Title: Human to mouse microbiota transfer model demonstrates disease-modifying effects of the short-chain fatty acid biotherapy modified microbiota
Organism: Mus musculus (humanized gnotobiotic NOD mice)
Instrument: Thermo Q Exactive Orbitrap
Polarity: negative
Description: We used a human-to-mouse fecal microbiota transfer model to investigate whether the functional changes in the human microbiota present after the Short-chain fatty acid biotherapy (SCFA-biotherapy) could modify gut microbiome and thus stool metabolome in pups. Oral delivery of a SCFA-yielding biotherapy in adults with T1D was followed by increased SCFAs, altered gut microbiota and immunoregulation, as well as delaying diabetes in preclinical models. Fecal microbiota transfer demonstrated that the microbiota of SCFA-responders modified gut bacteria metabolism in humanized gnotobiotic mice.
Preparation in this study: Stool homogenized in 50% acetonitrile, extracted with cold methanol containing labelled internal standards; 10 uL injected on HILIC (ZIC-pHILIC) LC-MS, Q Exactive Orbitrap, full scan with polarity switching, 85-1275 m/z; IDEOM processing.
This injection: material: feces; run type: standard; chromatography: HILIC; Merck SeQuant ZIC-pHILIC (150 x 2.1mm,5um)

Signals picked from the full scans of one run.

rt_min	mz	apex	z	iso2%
8.65	433.019	5.0e4	-	-
8.65	273.971	4.9e4	-	-
8.65	509.915	4.7e4	-	-
8.65	547.893	3.8e4	-	-
8.65	341.076	3.1e4	-	-
8.67	447.943	9.0e4	-	-
8.67	186.008	7.2e4	-	-
8.67	524.067	3.4e4	-	-
8.67	153.036	3.2e4	-	-
8.67	153.995	3.0e4	-	-
8.68	463.910	6.8e4	-	-
8.68	538.988	3.9e4	-	-
8.68	419.927	3.9e4	-	-
8.68	225.172	3.5e4	-	-
8.68	188.931	3.2e4	-	-
8.68	237.112	3.0e4	-	-
8.68	622.960	3.0e4	-	-
8.70	713.473	1.2e5	-	-
8.70	130.072	6.5e4	-	-
8.70	440.084	4.0e4	-	-
8.70	418.103	4.0e4	-	-
8.70	215.995	3.9e4	-	-
8.72	217.050	3.1e4	-	-
8.73	200.002	7.8e4	-	-
8.73	87.009	5.5e4	-	-
8.75	243.107	5.0e4	-	-
8.75	387.000	4.8e4	-	-
8.75	492.964	4.0e4	-	-
8.75	598.928	3.2e4	-	-
8.76	742.499	5.0e4	-	-
8.76	531.131	3.6e4	-	-
8.76	509.150	3.4e4	-	-
8.76	699.480	3.0e4	-	-
8.76	150.002	3.0e4	-	-
8.78	200.075	8.0e4	-	-
8.78	287.045	5.4e4	-	-
8.78	455.919	3.6e4	-	-
8.78	234.063	3.5e4	-	-
8.78	426.993	3.0e4	-	-
8.79	533.252	1.2e5	1	-
